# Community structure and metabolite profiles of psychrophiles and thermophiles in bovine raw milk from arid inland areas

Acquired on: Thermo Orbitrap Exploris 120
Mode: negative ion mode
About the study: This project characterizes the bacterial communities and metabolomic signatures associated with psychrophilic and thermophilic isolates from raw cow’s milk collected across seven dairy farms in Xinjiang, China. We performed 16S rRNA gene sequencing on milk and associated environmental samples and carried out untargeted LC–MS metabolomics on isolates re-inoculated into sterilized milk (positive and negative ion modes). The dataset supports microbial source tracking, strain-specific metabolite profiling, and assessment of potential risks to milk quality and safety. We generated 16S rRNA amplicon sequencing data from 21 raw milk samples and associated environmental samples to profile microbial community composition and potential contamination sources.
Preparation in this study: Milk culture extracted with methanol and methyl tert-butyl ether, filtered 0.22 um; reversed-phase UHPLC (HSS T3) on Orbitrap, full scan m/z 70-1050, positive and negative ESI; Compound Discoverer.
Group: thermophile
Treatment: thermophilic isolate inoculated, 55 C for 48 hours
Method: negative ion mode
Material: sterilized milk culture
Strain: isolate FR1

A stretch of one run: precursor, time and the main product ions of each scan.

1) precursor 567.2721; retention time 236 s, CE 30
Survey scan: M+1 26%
114.935[999]
251.181[66]
66.426[63]

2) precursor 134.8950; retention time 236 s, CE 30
134.895[999]
134.048[58]
134.868[50]
135.031[21]
135.046[17]
134.875[6]

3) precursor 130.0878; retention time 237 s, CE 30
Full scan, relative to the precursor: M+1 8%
130.088[999]
76.996[95]

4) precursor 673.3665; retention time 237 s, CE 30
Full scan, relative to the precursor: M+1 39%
221.028[999]
221.055[50]
191.210[37]
222.034[28]
220.985[27]

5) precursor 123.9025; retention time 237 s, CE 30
123.903[999]
102.909[83]
52.948[74]

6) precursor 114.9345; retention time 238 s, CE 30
114.935[999]
102.990[96]
58.846[78]
61.433[78]
64.532[72]
45.843[67]
63.482[66]
42.879[64]
65.689[63]
47.753[62]

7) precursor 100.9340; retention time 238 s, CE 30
100.934[999]
73.030[418]
57.035[163]
59.014[127]
55.019[72]

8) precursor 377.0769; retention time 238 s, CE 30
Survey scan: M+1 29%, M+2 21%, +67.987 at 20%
182.979[999]
148.940[743]
246.941[734]
215.116[291]
305.094[221]
157.000[190]
50.021[146]
78.892[143]
126.994[142]
377.080[141]
351.335[131]
116.929[128]

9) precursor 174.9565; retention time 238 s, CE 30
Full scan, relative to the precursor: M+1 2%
146.962[999]
44.998[302]
174.957[58]
118.966[49]
130.060[44]
61.043[33]

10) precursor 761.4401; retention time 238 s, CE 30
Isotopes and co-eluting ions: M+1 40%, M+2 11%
309.103[999]
80.965[694]
265.113[284]
560.679[65]
541.373[59]
89.914[54]

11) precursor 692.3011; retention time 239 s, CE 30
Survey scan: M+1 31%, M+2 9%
309.102[999]
80.965[733]
265.112[340]
134.977[67]
178.967[35]
310.106[34]
184.074[25]
405.828[23]
587.798[22]
226.141[21]
518.215[20]

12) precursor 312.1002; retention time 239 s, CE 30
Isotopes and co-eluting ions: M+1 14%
82.961[999]
80.965[364]
82.970[143]
267.110[66]
71.014[50]
136.971[32]
312.103[30]
81.965[21]

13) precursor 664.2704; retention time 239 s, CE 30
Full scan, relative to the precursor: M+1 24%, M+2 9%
309.103[999]
80.965[486]
265.113[259]
228.955[65]
185.224[65]
296.278[65]
166.035[61]
184.004[59]

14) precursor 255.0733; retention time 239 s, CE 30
53.961[999]
52.027[997]
134.882[973]

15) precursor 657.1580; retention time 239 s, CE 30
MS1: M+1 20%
226.901[999]
321.071[719]
365.061[407]
483.035[385]
347.051[309]
234.923[296]
190.934[280]
385.032[245]
136.923[191]
234.956[171]
300.079[158]

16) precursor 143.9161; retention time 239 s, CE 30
99.926[999]
143.916[287]
112.821[61]

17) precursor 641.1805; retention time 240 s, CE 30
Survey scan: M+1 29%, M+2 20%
349.082[999]
309.103[441]
80.965[440]
331.074[251]
218.947[159]
265.113[158]
233.072[118]
461.209[89]
120.945[88]
350.086[64]
332.077[48]

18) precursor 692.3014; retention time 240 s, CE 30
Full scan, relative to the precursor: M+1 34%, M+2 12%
80.965[999]
309.103[927]
310.107[588]
265.112[384]
311.102[375]
82.961[370]
201.183[207]

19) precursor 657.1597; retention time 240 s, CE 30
226.901[999]
321.071[908]
365.061[374]
483.033[348]
234.959[327]
190.934[283]
347.051[258]
385.037[237]
305.686[216]
234.924[209]
528.390[200]
92.062[175]
137.172[158]

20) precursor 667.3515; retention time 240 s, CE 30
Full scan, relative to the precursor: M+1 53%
80.965[999]
309.102[957]
265.113[337]
310.107[109]
173.009[102]
333.724[86]
417.726[78]
272.972[77]
178.968[76]
451.096[76]

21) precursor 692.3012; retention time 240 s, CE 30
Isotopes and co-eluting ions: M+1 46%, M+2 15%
80.966[999]
309.103[672]
311.104[479]
676.601[469]

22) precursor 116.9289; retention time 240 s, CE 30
116.929[999]
99.926[20]
73.030[16]

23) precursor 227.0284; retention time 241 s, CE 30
227.029[999]
76.481[179]
83.675[159]
56.762[155]
110.455[154]

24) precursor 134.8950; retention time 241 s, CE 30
134.895[999]
134.868[47]
134.048[44]
135.032[23]
135.046[12]
134.939[5]

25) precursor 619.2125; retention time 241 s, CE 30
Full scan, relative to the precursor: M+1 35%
311.186[999]
88.550[933]
265.111[907]
88.418[888]
155.529[854]
113.572[805]
176.122[782]

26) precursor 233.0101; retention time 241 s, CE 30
233.007[999]
105.162[139]
194.735[126]
56.241[124]

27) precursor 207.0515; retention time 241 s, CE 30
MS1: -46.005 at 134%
115.308[999]

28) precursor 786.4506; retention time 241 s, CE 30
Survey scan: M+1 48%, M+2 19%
221.028[999]
222.031[39]

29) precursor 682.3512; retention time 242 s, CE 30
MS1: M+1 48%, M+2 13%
116.929[999]
117.929[37]

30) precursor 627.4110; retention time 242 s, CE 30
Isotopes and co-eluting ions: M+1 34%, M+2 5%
565.417[999]
559.826[445]
379.031[420]
90.958[368]
